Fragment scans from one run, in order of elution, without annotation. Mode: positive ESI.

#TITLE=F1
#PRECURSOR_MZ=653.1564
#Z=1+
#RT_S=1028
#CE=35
# Ion m/z	norm. int.
205.056	11
368.766	6
409.202	5
413.377	4
435.018	4
440.266	4
441.393	4
467.415	15
476.172	5
502.080	5
541.069	12
546.040	6
547.079	5
572.862	33
607.387	100
610.540	14
613.400	10
625.284	17
626.219	4
634.169	7
635.247	15
636.341	10

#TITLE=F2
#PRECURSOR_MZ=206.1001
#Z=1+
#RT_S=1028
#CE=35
# Ion m/z	norm. int.
189.026	100

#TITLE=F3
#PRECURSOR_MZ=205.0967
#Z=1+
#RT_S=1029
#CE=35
# Ion m/z	norm. int.
188.092	100

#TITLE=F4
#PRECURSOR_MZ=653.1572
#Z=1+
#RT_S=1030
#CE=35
# Ion m/z	norm. int.
205.170	8
237.101	3
381.304	14
390.310	4
407.135	3
431.207	4
467.721	9
473.336	10
504.732	4
572.734	22
607.387	100
617.521	6
621.272	7
629.895	14
635.119	8

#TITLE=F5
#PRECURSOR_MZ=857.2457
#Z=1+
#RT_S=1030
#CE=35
# Ion m/z	norm. int.
368.843	31
572.290	27
572.927	100
652.388	11
653.056	4

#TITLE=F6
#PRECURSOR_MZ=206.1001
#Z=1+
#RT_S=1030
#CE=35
# Ion m/z	norm. int.
188.473	9
189.110	100

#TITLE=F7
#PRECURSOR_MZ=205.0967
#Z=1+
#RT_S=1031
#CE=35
# Ion m/z	norm. int.
188.092	100

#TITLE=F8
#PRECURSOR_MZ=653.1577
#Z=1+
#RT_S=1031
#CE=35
# Ion m/z	norm. int.
188.114	9
204.833	5
301.300	7
355.121	3
369.002	7
393.207	7
413.039	5
431.249	9
448.484	5
449.485	5
476.948	10
487.277	8
572.330	16
573.009	13
594.343	6
606.122	4
607.333	100
610.875	7
616.477	7
620.608	5
621.382	10
625.328	19
626.473	6
635.156	12
636.328	13

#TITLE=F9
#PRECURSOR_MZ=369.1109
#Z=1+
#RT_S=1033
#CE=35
# Ion m/z	norm. int.
207.119	100

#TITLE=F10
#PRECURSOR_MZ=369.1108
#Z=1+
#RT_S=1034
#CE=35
# Ion m/z	norm. int.
174.054	3
207.065	100

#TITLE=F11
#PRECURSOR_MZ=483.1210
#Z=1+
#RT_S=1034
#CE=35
# Ion m/z	norm. int.
250.972	3
253.204	3
288.345	6
305.357	3
310.307	16
319.206	5
321.273	4
354.912	5
370.424	6
375.057	4
403.213	5
420.911	5
437.217	5
439.277	4
442.163	10
459.997	11
465.185	100
465.914	8
474.169	9

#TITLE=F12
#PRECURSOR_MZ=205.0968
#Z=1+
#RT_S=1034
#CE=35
# Ion m/z	norm. int.
188.096	100

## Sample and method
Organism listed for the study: Brassica oleracea var. capitata
Mass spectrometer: LTQ-FT (Thermo Fisher Scientific)
Sample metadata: organism: Brassica oleracea var. capitata; cultivar: Kanroku; tissue: leaf
Title: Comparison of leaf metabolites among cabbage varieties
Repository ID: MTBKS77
